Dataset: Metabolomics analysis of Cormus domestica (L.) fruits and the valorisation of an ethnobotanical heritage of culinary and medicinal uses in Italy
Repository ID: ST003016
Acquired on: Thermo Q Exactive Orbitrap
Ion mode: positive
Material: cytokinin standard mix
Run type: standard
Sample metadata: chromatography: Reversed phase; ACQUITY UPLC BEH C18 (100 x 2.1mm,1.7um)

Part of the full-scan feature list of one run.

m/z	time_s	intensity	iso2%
392.373	642	4.3e5	-
361.271	642	3.9e5	-
354.269	642	3.4e5	-
496.420	642	1.8e6	-
540.447	642	1.7e6	-
408.368	642	1.3e6	-
452.394	642	1.3e6	-
151.096	642	8.9e5	-
391.341	642	6.9e5	-
436.399	642	5.7e5	-
378.221	642	5.0e5	-
303.231	642	3.3e5	-
435.368	642	3.1e5	-
239.149	642	3.0e5	-
479.394	642	2.9e5	-
167.067	642	2.6e5	-
363.287	642	4.2e5	-
210.007	642	2.7e5	-
475.201	642	3.0e5	-
291.229	642	2.9e5	-
196.014	643	2.7e5	-
284.286	643	3.1e5	-
367.245	643	2.9e5	-
192.979	643	2.8e5	-
83.010	643	2.8e5	-
151.075	643	2.6e5	-
162.907	643	2.6e5	-
161.096	644	1.2e6	-
265.180	644	1.2e6	-
159.117	644	5.6e5	-
273.146	644	5.0e5	-
320.235	644	4.4e5	-
177.091	644	3.8e5	-
105.963	644	2.7e5	-
400.305	644	1.7e6	-
451.303	644	3.1e5	-
449.372	644	6.6e5	-
633.150	644	4.3e5	-
347.255	645	1.9e6	-
149.023	645	1.5e6	-
